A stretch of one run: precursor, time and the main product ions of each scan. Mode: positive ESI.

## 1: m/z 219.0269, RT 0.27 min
DOMINANT: m/z 219.023; 156.885
MAJOR: m/z 104.108
MINOR: m/z 149.991; 162.960; 158.884; 118.086; 186.195
TRACE: m/z 158.920

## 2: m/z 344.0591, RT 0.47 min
DOMINANT: m/z 344.057; 136.061
MINOR: m/z 170.041; 240.970; 326.022; 284.034; 105.070; 209.089; 316.994; 163.072

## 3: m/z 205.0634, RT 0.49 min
DOMINANT: m/z 205.061
MINOR: m/z 176.983; 85.027; 102.054; 102.038; 116.018; 98.080; 86.094; 144.101; 132.957

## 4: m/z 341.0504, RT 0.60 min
DOMINANT: m/z 322.078; 341.053
MAJOR: m/z 194.044; 304.068; 212.055; 258.059; 240.051; 276.068; 323.076; 84.044

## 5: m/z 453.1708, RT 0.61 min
DOMINANT: m/z 322.076; 132.102
MAJOR: m/z 304.067; 258.059; 286.053; 276.071
MINOR: m/z 194.047; 240.053; 130.052; 156.029

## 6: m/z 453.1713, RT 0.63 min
DOMINANT: m/z 322.073; 304.065; 212.057
MAJOR: m/z 194.043; 132.100; 258.059; 113.034; 276.070; 259.066
MINOR: m/z 260.018

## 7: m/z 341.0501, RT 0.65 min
DOMINANT: m/z 322.072; 341.051; 194.044; 258.061
MAJOR: m/z 212.055; 130.052; 138.017; 148.060; 304.060; 84.045

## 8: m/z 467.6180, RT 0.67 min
DOMINANT: m/z 231.042; 307.091; 258.062; 322.077; 130.047; 177.032; 286.056; 276.074
MAJOR: m/z 288.069; 308.090

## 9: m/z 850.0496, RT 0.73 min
DOMINANT: m/z 807.997
MAJOR: m/z 809.011; 850.045
MINOR: m/z 613.165; 563.972; 389.933
TRACE: m/z 543.957; 655.975; 267.996; 807.896

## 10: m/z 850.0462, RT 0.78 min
DOMINANT: m/z 807.997; 850.048
MAJOR: m/z 809.008
MINOR: m/z 675.986; 583.964; 655.967
TRACE: m/z 543.932; 693.981; 563.969; 291.085

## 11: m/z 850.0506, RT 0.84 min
DOMINANT: m/z 807.999
MAJOR: m/z 850.057; 809.007
MINOR: m/z 675.969; 563.965; 391.941; 245.936; 451.955; 656.030
TRACE: m/z 348.983

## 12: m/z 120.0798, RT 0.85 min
DOMINANT: m/z 120.078
MINOR: m/z 102.055; 116.988; 103.055

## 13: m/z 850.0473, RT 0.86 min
DOMINANT: m/z 807.998
MAJOR: m/z 809.000; 850.046
MINOR: m/z 810.000; 675.986
TRACE: m/z 228.014; 456.001; 543.966; 807.860; 137.048

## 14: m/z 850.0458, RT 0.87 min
DOMINANT: m/z 808.001; 850.048
MINOR: m/z 809.012; 810.000; 245.940
TRACE: m/z 583.981; 693.983; 161.946; 811.900; 774.958

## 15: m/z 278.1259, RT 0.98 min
DOMINANT: m/z 163.060
MAJOR: m/z 177.008; 195.015; 278.122
MINOR: m/z 262.074; 158.992; 149.018; 150.926; 192.974; 173.981

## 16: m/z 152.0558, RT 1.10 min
DOMINANT: m/z 152.055
MAJOR: m/z 133.960
MINOR: m/z 90.062; 134.046; 89.061; 136.996; 110.037; 135.025; 132.955

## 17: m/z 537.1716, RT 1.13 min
DOMINANT: m/z 137.045
MAJOR: m/z 268.101; 269.088
MINOR: m/z 136.059; 138.047; 286.959
TRACE: m/z 369.128; 292.087; 526.986; 341.049

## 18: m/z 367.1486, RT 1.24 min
DOMINANT: m/z 367.152
MAJOR: m/z 230.082; 247.107; 365.135; 167.052
MINOR: m/z 229.093; 188.072; 272.102; 146.064; 255.023

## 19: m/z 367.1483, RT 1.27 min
DOMINANT: m/z 367.152
MAJOR: m/z 247.108; 230.082; 144.081; 365.129; 184.067; 160.076; 350.128; 136.063; 215.077

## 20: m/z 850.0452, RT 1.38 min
DOMINANT: m/z 808.000
MAJOR: m/z 850.044; 809.012
MINOR: m/z 675.983; 807.925; 543.954; 320.928; 392.950; 676.423
TRACE: m/z 563.956

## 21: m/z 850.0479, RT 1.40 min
DOMINANT: m/z 808.002
MAJOR: m/z 850.046
MINOR: m/z 809.003; 675.979; 810.013
TRACE: m/z 328.991; 381.195; 451.951; 798.984; 814.157

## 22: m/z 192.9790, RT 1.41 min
DOMINANT: m/z 192.978
MINOR: m/z 150.969; 146.017; 100.988; 174.971; 98.972; 132.960; 101.046; 171.994; 103.050

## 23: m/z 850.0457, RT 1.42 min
DOMINANT: m/z 807.999
MAJOR: m/z 850.049
MINOR: m/z 809.005; 563.967; 719.979; 574.009; 543.954
TRACE: m/z 236.116; 411.931; 567.823

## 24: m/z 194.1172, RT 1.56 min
DOMINANT: m/z 194.120
MAJOR: m/z 135.048
MINOR: m/z 156.944; 175.119; 116.961; 108.053; 120.083; 176.976; 183.018; 150.970

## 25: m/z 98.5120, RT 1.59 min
DOMINANT: m/z 87.004
MAJOR: m/z 77.997; 96.092; 95.010; 88.956
MINOR: m/z 96.010

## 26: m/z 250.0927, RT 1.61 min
DOMINANT: m/z 136.061; 250.093
MINOR: m/z 137.064; 195.020; 207.018
TRACE: m/z 165.116; 168.926; 178.999; 227.078; 148.060

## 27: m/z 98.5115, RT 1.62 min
DOMINANT: m/z 87.003; 96.006
MAJOR: m/z 77.002

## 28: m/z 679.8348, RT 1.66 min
DOMINANT: m/z 679.825
MAJOR: m/z 544.275; 650.924; 115.088; 180.085; 502.261; 366.125; 461.196; 677.314
MINOR: m/z 628.242

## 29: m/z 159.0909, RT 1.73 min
DOMINANT: m/z 159.089
MAJOR: m/z 132.081
MINOR: m/z 130.066; 134.993; 117.054; 116.986; 98.976; 131.972
TRACE: m/z 115.055; 115.105

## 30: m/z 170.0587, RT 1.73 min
DOMINANT: m/z 170.060
MINOR: m/z 132.973; 159.056; 130.993; 143.068; 153.016; 142.061; 143.986

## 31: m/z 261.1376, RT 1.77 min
DOMINANT: m/z 261.139
MINOR: m/z 86.097; 132.097; 98.977; 198.105; 244.115; 87.101; 130.050; 177.007; 245.875

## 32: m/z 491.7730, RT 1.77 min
DOMINANT: m/z 491.773
MAJOR: m/z 86.095
MINOR: m/z 120.081; 487.261; 129.105; 175.073; 102.055; 147.079; 136.064; 217.090

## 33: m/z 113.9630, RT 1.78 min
DOMINANT: m/z 113.964; 90.947
MINOR: m/z 108.949; 100.941

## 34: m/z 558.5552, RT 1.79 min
DOMINANT: m/z 558.554
MAJOR: m/z 129.101
MINOR: m/z 501.280; 556.033; 554.306; 555.286; 169.132; 532.532; 136.067; 548.267

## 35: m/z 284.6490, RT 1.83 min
DOMINANT: m/z 271.125; 104.053; 136.076
MAJOR: m/z 133.086; 177.110; 86.099; 262.150; 118.090; 116.069; 279.285

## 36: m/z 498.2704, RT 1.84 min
DOMINANT: m/z 187.143
MAJOR: m/z 215.138; 498.269; 129.101
MINOR: m/z 86.095; 188.149; 444.496; 444.980; 167.119; 84.082

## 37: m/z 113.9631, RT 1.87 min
DOMINANT: m/z 113.965; 90.945
MAJOR: m/z 93.006

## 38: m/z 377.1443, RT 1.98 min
DOMINANT: m/z 377.146
MAJOR: m/z 243.090
MINOR: m/z 247.077; 173.088; 86.093; 375.246; 334.706; 332.226; 355.002; 247.129

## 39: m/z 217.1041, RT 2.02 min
DOMINANT: m/z 217.105
MAJOR: m/z 173.983
MINOR: m/z 197.948; 155.975; 157.087; 98.975; 116.002; 172.148; 91.051; 134.995

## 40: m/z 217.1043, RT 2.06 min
DOMINANT: m/z 217.104
MAJOR: m/z 173.984; 192.988
MINOR: m/z 172.008; 111.979; 165.095; 98.976; 195.034; 205.934; 142.032

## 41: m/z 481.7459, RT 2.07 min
DOMINANT: m/z 86.095; 481.745; 156.012; 480.168
MAJOR: m/z 129.101; 270.142; 202.082; 358.694; 351.128; 247.135

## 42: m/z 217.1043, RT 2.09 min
DOMINANT: m/z 217.106
MINOR: m/z 98.978; 154.078; 164.038; 133.931; 186.047; 174.964; 173.953; 211.053; 84.957

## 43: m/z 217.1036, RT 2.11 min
DOMINANT: m/z 217.105
MINOR: m/z 98.978; 112.075; 192.976; 211.005; 173.984; 198.078; 150.968; 155.974; 134.100

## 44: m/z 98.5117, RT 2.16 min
DOMINANT: m/z 87.003; 96.011
MINOR: m/z 89.121

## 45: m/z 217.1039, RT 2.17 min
DOMINANT: m/z 217.103
MINOR: m/z 175.054; 133.925; 143.076; 205.030; 116.985; 192.916; 98.978; 139.000; 176.953

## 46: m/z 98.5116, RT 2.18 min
DOMINANT: m/z 96.009; 87.005
MINOR: m/z 90.071; 95.012; 90.946

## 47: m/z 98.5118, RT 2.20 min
DOMINANT: m/z 87.004; 96.008
MINOR: m/z 97.007; 90.006; 86.010; 88.938

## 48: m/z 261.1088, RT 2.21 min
DOMINANT: m/z 261.109
MINOR: m/z 85.029; 201.018; 141.057; 201.089; 237.016; 218.033; 143.998; 227.094; 158.996

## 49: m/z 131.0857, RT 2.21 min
DOMINANT: m/z 131.086
MINOR: m/z 86.095; 91.055; 128.028; 116.064; 112.074
TRACE: m/z 115.051; 113.961

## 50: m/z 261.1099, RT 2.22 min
DOMINANT: m/z 261.110
MINOR: m/z 194.995; 151.051; 104.048; 219.096; 213.025; 245.090; 237.045; 227.134; 139.110

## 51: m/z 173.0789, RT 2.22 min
DOMINANT: m/z 173.077
MINOR: m/z 149.941; 155.970; 130.079; 167.951; 129.992; 131.924; 148.973; 150.962; 133.943

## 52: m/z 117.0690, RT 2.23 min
DOMINANT: m/z 117.069
MINOR: m/z 88.076; 114.032
TRACE: m/z 91.053; 74.938

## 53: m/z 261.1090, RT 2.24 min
DOMINANT: m/z 219.095; 236.950; 177.004; 185.125
MAJOR: m/z 195.015; 130.050; 85.028; 225.115; 237.105; 256.052

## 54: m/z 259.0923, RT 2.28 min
DOMINANT: m/z 259.096; 219.101
MAJOR: m/z 177.007
MINOR: m/z 132.979; 219.060; 163.062; 241.032; 214.021; 242.140; 147.137

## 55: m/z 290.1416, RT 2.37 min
DOMINANT: m/z 290.140
MINOR: m/z 272.153; 138.108; 92.063; 154.121; 230.100; 104.054; 273.128; 275.006; 129.069

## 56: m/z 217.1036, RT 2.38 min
DOMINANT: m/z 217.104
MAJOR: m/z 136.050
MINOR: m/z 199.139; 195.016; 211.997; 201.098; 107.048; 176.021; 155.975; 173.984

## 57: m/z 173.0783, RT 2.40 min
DOMINANT: m/z 173.078
MINOR: m/z 149.941; 150.017; 131.928; 155.979; 167.113; 158.055; 167.968; 132.962; 163.074

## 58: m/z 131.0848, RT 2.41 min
DOMINANT: m/z 131.085
MINOR: m/z 119.006; 86.059; 86.097; 113.964
TRACE: m/z 121.002; 113.057; 87.046

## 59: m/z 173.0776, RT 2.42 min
DOMINANT: m/z 173.078
MAJOR: m/z 147.083
MINOR: m/z 149.938; 131.928; 105.067; 115.051; 133.065; 161.064; 109.959; 151.920

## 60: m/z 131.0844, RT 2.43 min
DOMINANT: m/z 131.085
MINOR: m/z 115.052; 119.011; 129.070
TRACE: m/z 110.021; 91.055; 113.959; 86.093

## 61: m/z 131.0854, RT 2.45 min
DOMINANT: m/z 131.086
MINOR: m/z 113.964; 86.099; 116.066; 129.072; 119.015; 98.973; 126.974; 115.876; 96.041

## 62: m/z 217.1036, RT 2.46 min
DOMINANT: m/z 217.101
MINOR: m/z 155.973; 174.953; 183.069; 171.090; 173.984; 184.954; 129.072; 199.079; 124.086

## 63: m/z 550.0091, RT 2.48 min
DOMINANT: m/z 526.993
MAJOR: m/z 527.488
MINOR: m/z 115.959; 547.670; 133.971; 157.136; 129.067; 208.110; 528.001; 354.152

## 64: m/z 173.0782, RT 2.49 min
DOMINANT: m/z 173.080
MINOR: m/z 155.952; 149.939; 131.929; 155.971; 150.927; 109.973; 126.920; 104.007; 116.070

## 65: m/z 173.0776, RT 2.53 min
DOMINANT: m/z 173.077
MINOR: m/z 149.941; 131.928; 150.969; 150.014; 151.119; 148.982; 84.964; 90.901; 95.088

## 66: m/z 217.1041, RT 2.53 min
DOMINANT: m/z 217.104
MINOR: m/z 192.979; 177.096; 132.102; 199.155; 173.987; 205.056; 116.987; 132.955; 187.072

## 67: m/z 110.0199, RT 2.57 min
DOMINANT: m/z 96.009
MAJOR: m/z 98.011; 87.004; 99.010
MINOR: m/z 97.011; 82.996; 77.998; 87.997

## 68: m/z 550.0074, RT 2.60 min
DOMINANT: m/z 526.992
MAJOR: m/z 527.988; 527.486
MINOR: m/z 547.384; 115.963; 129.102; 133.052; 246.918; 400.241; 508.922

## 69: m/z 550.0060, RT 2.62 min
DOMINANT: m/z 526.989
MAJOR: m/z 526.501; 527.492; 531.497
MINOR: m/z 431.949; 262.120; 130.103; 527.997; 84.077; 86.097

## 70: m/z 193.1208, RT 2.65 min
DOMINANT: m/z 143.086; 131.086; 161.100
MAJOR: m/z 128.062
MINOR: m/z 145.099; 125.025; 131.063; 117.067; 105.068; 177.090

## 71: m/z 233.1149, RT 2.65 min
DOMINANT: m/z 233.114
MINOR: m/z 163.030; 99.985; 113.961; 106.050; 129.071; 151.979; 123.036; 218.081
TRACE: m/z 150.942

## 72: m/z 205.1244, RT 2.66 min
DOMINANT: m/z 205.123
MAJOR: m/z 163.114; 187.116
MINOR: m/z 141.071; 141.091; 196.983; 129.067; 164.120; 147.070; 181.117

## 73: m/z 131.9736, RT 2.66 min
DOMINANT: m/z 86.095; 113.962
MAJOR: m/z 116.064; 91.055

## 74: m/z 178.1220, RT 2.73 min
DOMINANT: m/z 178.118
MAJOR: m/z 137.056
MINOR: m/z 163.071; 117.066; 129.013

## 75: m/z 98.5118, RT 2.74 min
DOMINANT: m/z 96.009; 87.003
MINOR: m/z 77.997; 86.988; 88.024; 79.095

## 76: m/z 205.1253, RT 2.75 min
DOMINANT: m/z 205.125
MINOR: m/z 184.075; 150.960; 146.060; 145.107; 158.011; 180.093; 183.021; 123.033; 98.972

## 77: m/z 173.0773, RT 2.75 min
DOMINANT: m/z 173.075
MINOR: m/z 131.930; 167.952; 128.110; 160.120; 130.957; 90.906; 150.965; 160.043; 155.966

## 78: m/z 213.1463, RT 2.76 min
DOMINANT: m/z 213.145
MINOR: m/z 194.048; 172.951; 195.120; 149.937; 131.930; 84.081; 177.112; 95.086; 167.956

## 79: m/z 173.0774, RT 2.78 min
DOMINANT: m/z 173.080
MAJOR: m/z 149.945
MINOR: m/z 131.929; 112.014; 90.904; 113.093; 150.970; 142.998; 151.939; 150.015

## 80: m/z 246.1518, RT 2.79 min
DOMINANT: m/z 246.151
MINOR: m/z 229.131; 200.149; 219.025; 225.096; 204.953; 75.029; 224.067; 93.067; 124.083

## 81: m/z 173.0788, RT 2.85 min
DOMINANT: m/z 173.079
MAJOR: m/z 149.941
MINOR: m/z 131.928; 153.050; 141.135; 85.100; 121.007; 148.922; 95.084; 153.957

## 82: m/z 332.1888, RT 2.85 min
DOMINANT: m/z 332.190
MINOR: m/z 135.077; 236.915; 132.004; 149.072; 154.121; 212.106; 259.098; 184.936; 151.057

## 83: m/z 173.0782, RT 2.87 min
DOMINANT: m/z 173.077
MAJOR: m/z 149.939
MINOR: m/z 131.929; 155.976; 150.036; 167.968; 143.085; 154.120
TRACE: m/z 113.965; 153.975

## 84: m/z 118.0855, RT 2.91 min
DOMINANT: m/z 118.085
MAJOR: m/z 115.046
MINOR: m/z 75.025; 113.965

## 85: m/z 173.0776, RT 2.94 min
DOMINANT: m/z 173.077
MAJOR: m/z 131.929
MINOR: m/z 149.939; 155.972; 132.958; 150.019; 167.948; 150.940; 167.981; 128.105

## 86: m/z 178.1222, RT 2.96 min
DOMINANT: m/z 178.120
MINOR: m/z 155.013; 110.968; 133.095; 116.986; 132.083; 89.059; 119.049

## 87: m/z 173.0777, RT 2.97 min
DOMINANT: m/z 173.077
MINOR: m/z 131.930; 149.941; 150.013; 167.001; 82.029; 125.987; 119.132; 118.965; 155.972

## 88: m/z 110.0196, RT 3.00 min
DOMINANT: m/z 96.008; 87.003
MAJOR: m/z 97.009; 108.018; 99.015
MINOR: m/z 95.015

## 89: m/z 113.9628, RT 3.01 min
DOMINANT: m/z 113.962
MAJOR: m/z 90.947; 111.016; 83.058
MINOR: m/z 90.013; 90.932; 98.019; 108.956

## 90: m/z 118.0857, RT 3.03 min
DOMINANT: m/z 118.086
MINOR: m/z 79.018; 92.057

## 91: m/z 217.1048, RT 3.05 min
DOMINANT: m/z 217.104
MINOR: m/z 151.942; 91.054; 166.925; 161.045; 166.954; 135.011; 140.996; 153.914; 158.009

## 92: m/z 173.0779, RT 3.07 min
DOMINANT: m/z 173.076
MAJOR: m/z 149.940
MINOR: m/z 131.929; 167.971; 87.045; 138.048; 150.013; 130.062; 155.973
TRACE: m/z 140.998

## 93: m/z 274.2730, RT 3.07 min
DOMINANT: m/z 274.276
MINOR: m/z 257.208; 257.134; 117.068; 256.255; 169.953; 214.955; 157.063; 164.067; 187.110

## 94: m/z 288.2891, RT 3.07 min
DOMINANT: m/z 288.291
MINOR: m/z 281.909; 269.184; 107.070; 191.007; 258.972; 278.132; 166.097; 83.085; 238.926

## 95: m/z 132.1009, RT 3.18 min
DOMINANT: m/z 132.102; 113.963
MAJOR: m/z 86.095
MINOR: m/z 111.020; 102.004; 115.965; 108.914; 107.971; 90.947

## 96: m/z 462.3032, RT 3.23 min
DOMINANT: m/z 462.302
MAJOR: m/z 444.293
MINOR: m/z 190.089; 88.037; 213.166; 445.297
TRACE: m/z 427.268; 446.290; 191.092; 227.178

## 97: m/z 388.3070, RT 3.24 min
DOMINANT: m/z 388.304
MAJOR: m/z 85.028; 345.120
MINOR: m/z 119.019; 343.019; 311.229; 330.883; 258.872; 300.032; 320.077

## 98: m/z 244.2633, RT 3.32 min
DOMINANT: m/z 244.267
MINOR: m/z 198.958; 202.977; 218.037; 216.091; 116.001; 166.047; 125.087

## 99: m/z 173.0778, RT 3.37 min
DOMINANT: m/z 173.076
MAJOR: m/z 149.954
MINOR: m/z 144.015; 125.131; 131.929; 143.142; 167.021; 171.066; 133.924
TRACE: m/z 132.980

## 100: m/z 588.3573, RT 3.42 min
DOMINANT: m/z 588.357; 483.318; 571.353
MAJOR: m/z 216.101; 465.306; 234.111; 422.212; 217.087; 354.278; 304.112

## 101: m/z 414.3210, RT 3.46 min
DOMINANT: m/z 414.323
MAJOR: m/z 119.087; 145.048; 85.030
MINOR: m/z 299.824; 370.973; 135.076; 246.070; 332.221; 85.062

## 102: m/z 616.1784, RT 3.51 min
DOMINANT: m/z 616.179
MAJOR: m/z 557.160
MINOR: m/z 498.151; 614.193; 499.158; 555.161; 185.134; 497.134; 499.294; 558.185

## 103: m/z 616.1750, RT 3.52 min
DOMINANT: m/z 616.177
MAJOR: m/z 557.163; 498.149
MINOR: m/z 558.169; 497.139; 614.197; 437.190; 601.756; 613.304; 338.169

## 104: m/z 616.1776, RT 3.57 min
DOMINANT: m/z 616.178
MAJOR: m/z 557.167; 498.150
MINOR: m/z 558.161; 499.151; 437.192; 614.194; 438.199
TRACE: m/z 436.913; 556.172

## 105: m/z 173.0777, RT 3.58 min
DOMINANT: m/z 173.078
MAJOR: m/z 150.013
MINOR: m/z 149.941; 131.934; 167.955; 169.206; 142.956; 155.145; 155.101; 99.003

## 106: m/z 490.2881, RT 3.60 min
DOMINANT: m/z 490.293; 431.216; 104.107
MINOR: m/z 146.982; 487.286; 488.288; 285.239; 269.821; 86.097; 184.070

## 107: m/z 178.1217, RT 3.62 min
DOMINANT: m/z 178.124
MINOR: m/z 91.056; 165.072; 156.060; 103.947; 149.058; 158.974; 153.935; 159.008; 137.965

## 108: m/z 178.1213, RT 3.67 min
DOMINANT: m/z 178.123
MAJOR: m/z 119.049
MINOR: m/z 83.061; 91.052; 139.022; 155.970; 136.953; 172.000; 125.970; 153.932

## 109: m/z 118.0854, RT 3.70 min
DOMINANT: m/z 118.085
MINOR: m/z 100.075

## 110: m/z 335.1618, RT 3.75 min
DOMINANT: m/z 335.161
MAJOR: m/z 333.338
MINOR: m/z 153.051; 166.973; 120.995; 163.128; 172.924; 270.867; 333.284; 276.185

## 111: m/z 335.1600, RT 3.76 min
DOMINANT: m/z 252.151; 308.984; 162.025; 239.100; 144.968; 207.012; 215.093; 279.230; 333.197; 231.110

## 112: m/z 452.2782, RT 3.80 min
DOMINANT: m/z 311.260; 452.278
MAJOR: m/z 434.272
MINOR: m/z 313.182; 292.145; 377.173; 183.006; 280.260; 355.108; 411.488

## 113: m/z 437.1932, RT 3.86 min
DOMINANT: m/z 437.190
MINOR: m/z 247.119; 397.777; 85.101; 405.139; 318.001; 392.166; 285.087; 319.145; 128.113

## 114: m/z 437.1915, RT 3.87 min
DOMINANT: m/z 437.198
MINOR: m/z 123.060; 335.979; 272.989; 305.808; 365.967; 387.255; 267.144; 274.129; 275.057

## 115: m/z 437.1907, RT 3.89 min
DOMINANT: m/z 160.125; 373.235; 126.023; 337.019; 425.170; 145.106; 131.949; 435.240; 198.037; 248.805

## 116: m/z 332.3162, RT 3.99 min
DOMINANT: m/z 332.313; 284.295
MAJOR: m/z 149.059
MINOR: m/z 286.304; 282.763; 118.089; 261.027; 328.846; 294.120; 314.308

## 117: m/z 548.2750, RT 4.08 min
DOMINANT: m/z 548.278; 505.230
MINOR: m/z 506.230; 546.246; 545.355; 485.203; 425.267; 242.038; 195.007; 104.106

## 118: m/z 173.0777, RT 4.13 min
DOMINANT: m/z 173.079
MINOR: m/z 155.972; 157.015; 121.099; 131.915; 135.967; 148.978; 150.963; 167.989; 116.928

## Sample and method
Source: Mus musculus
MS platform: Bruker impact HD (Q-TOF)
Study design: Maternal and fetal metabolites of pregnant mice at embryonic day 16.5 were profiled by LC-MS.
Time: embryonic day 16.5
Title: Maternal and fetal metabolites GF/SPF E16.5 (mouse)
